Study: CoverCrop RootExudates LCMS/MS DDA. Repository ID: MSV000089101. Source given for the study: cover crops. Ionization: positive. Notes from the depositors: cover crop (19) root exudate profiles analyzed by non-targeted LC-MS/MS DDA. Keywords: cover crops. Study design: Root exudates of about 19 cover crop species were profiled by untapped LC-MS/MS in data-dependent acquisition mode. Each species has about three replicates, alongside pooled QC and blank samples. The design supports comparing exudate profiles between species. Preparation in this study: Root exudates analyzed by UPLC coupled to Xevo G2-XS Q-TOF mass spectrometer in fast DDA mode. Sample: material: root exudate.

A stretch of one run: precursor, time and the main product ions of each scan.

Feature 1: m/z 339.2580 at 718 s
# peak_mz height
297.2212 100
298.3206 87
283.2393 85
269.2253 77
325.2841 72
235.1420 69
270.0529 69
191.1819 64
119.0108 62
212.1496 62
255.1294 62
333.9087 62
240.0175 59
298.3039 59
209.1163 56
279.2028 56
182.1049 54
252.2503 54
179.1068 51
223.1018 51
121.1049 49
123.1216 49
225.0785 49
281.2171 49
107.0905 46
134.0900 46
214.2129 46
241.0931 46
257.2520 46
283.2232 46
298.3498 46
307.1498 46

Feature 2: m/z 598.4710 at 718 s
# peak_mz height
133.0844 100
89.0594 36
133.0932 28
177.1178 28
371.2284 22
89.0653 22
211.2396 20
299.3039 14
134.0873 14
300.2951 14
299.2927 14
113.1371 12
598.4774 12
327.2070 11
89.0534 11
145.1126 11
255.2688 10
131.0759 8
471.3442 7
231.1147 7
397.2914 7
57.0699 7
266.1742 7
177.1072 6
87.0422 6
126.1357 6
435.0146 6
587.9990 6
86.0378 6
111.1223 6
183.2171 6
258.9377 6
557.2086 6
577.3533 6
71.0784 6
320.2196 6

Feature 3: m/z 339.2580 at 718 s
# peak_mz height
114.0939 100
109.1083 98
339.2545 88
249.0490 83
251.0919 81
244.2019 79
234.0814 74
167.0654 71
279.1005 71
302.2566 60
103.0393 57
137.1281 57
209.0781 57
111.1137 55
281.2194 55
119.0835 52
221.8893 52
241.1110 52
104.9885 50
199.1284 50
324.0337 50
280.1972 48
121.1004 45
176.0733 45
197.1383 45
260.0698 45
297.3094 45
307.2369 45
159.0846 43
183.1151 43
218.9985 43
261.0926 43
282.2255 43
309.2186 43
311.0851 43

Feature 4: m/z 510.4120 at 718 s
# peak_mz height
133.0841 100
89.0598 56
367.2162 26
133.0908 25
368.1921 18
283.1773 14
111.1242 14
490.3077 12
239.1518 11
284.1728 11
177.1158 11
196.1212 11
224.1246 11
419.3679 11
473.3725 11
496.2406 10
87.0442 10
449.2976 9
320.2164 9
348.0797 9
367.1971 9
99.1196 8
111.1132 7
152.1019 7
343.3319 7
338.8188 7
109.0992 6
216.1357 6
97.1024 6
117.0971 6
251.1499 6
265.1325 6
407.2787 6
449.2357 6
117.0824 5
226.1655 5

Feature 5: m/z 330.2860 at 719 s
# peak_mz height
330.2812 100
269.1112 74
189.0785 30
131.0887 29
191.0749 28
216.1747 25
126.0970 24
286.2632 23
220.1004 20
232.0540 19
146.1008 18
134.1046 17
290.1552 17
312.2657 17
203.0811 15
245.2168 14
273.2408 14
289.1492 14
315.2057 14
246.1397 13
249.0468 13
269.0983 13
289.0768 13
159.0812 13
195.0517 13
230.0900 13
270.1084 13

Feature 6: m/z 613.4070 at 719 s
# peak_mz height
478.0478 100
273.0900 75
542.3226 66
569.2127 56
510.4392 51
301.0185 47
117.0943 44
415.2438 42
526.2906 42
549.2186 42
596.2172 41
319.2529 37
471.8789 37
521.4398 37
327.1398 36
529.4197 36
611.5273 36
151.0945 34
303.1646 34
433.2058 34
486.2814 34
515.3670 34
89.0616 32
109.0978 32
380.0342 32
133.0827 31
133.0921 31
151.1503 31
157.1210 31
294.1756 31
381.3329 31
425.3037 31
533.0413 31
583.2175 31
611.7347 31

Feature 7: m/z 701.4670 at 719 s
# peak_mz height
701.4762 100
563.8848 30
671.3183 22
227.2021 10
319.1468 9
421.0140 9
160.0747 8
608.3513 8
423.0419 8
603.4819 8
505.8309 7
683.5781 7
383.1640 7
412.1509 6
662.4752 6
392.3365 5
251.1306 5
283.1316 5
215.1461 5
222.1489 5
433.2355 5
615.3529 5
103.0772 5
217.0435 5
294.7942 5
671.4291 5
684.6589 5
492.3889 5
577.6978 4
134.0892 4
144.0443 4
221.0168 4
435.0824 4
470.3546 4
529.3367 4
131.0659 4

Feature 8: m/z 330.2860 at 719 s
# peak_mz height
269.1135 100
330.2845 34
95.0518 19
197.1384 17
219.1909 17
173.1377 15
225.1452 15
115.0738 13
149.0243 13
162.1319 13
290.1642 12
268.1116 11
315.1609 11
121.1020 11
218.1919 11
145.9945 10
284.0941 10
203.0883 8
269.0930 8
272.2424 8
131.0176 8
175.8563 8
230.1470 8
86.0952 7
230.0963 7
285.0926 7
285.1133 7
300.2636 7
315.1108 7

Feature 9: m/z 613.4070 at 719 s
# peak_mz height
233.1906 100
546.3730 97
583.4031 82
281.2047 80
349.2801 78
596.6312 74
325.1342 73
353.1981 70
89.0633 58
378.9294 47
570.3452 47
582.3240 47
567.2527 40
161.0801 38
177.1147 38
415.2399 38
117.0520 35
394.0706 35
367.1892 34
82.0446 32
441.2171 32
131.1277 31
553.3320 31
130.0382 30
173.1324 30
336.1404 30
409.7757 30
125.1329 28
233.1780 28
273.1241 28
387.1361 28
519.2939 28
333.1578 27
529.3059 27

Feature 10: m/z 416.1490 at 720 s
# peak_mz height
384.1505 100
385.1573 89
385.1707 34
269.1121 31
255.0918 20
256.0956 17
386.1575 15
268.1044 9
257.1005 8
256.1080 7
343.1288 7
386.1388 7
375.2722 5
160.0841 5
344.1294 5
287.1176 5
370.1303 4
369.1490 4
236.1706 3
371.1452 3
343.1415 3
375.2985 3
268.0956 3
401.1532 3
130.0639 3
145.0802 3
203.1404 3
369.1246 3
257.1893 3
151.1520 3
161.0886 2
215.0562 2
268.1157 2
285.1101 2
375.2493 2
187.1143 2

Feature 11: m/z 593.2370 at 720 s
# peak_mz height
160.0759 100
257.1089 26
384.1542 18
500.2065 16
145.0561 11
371.1509 11
385.1533 9
501.2015 8
256.0960 8
499.2017 7
499.1841 6
161.0757 6
117.0566 6
145.0491 5
383.1383 5
414.1607 5
402.1581 5
371.1368 4
383.1535 4
287.1758 4
382.1378 4
554.3589 4
357.1288 4
370.1488 4
531.2213 4
275.1210 4
416.1770 4
401.1569 3
256.1189 3
372.1505 3
128.0500 3
161.0836 3
370.1158 2
272.1008 2
434.1814 2
130.0635 2

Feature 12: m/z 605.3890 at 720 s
# peak_mz height
117.0928 100
518.3518 86
521.1626 77
238.1430 59
459.2251 59
144.0712 50
425.7624 47
118.1065 46
253.2049 40
263.1105 40
384.1523 39
538.1489 39
265.1133 36
147.0999 34
259.1362 34
436.1989 34
459.1535 34
557.3456 34
589.4309 34
306.2418 33
564.3301 33
570.5380 33
578.4639 33
171.1024 31
293.1291 31
559.2838 31
577.1670 31
117.0861 30
297.8659 30
348.0970 30
588.5116 30
592.5734 30
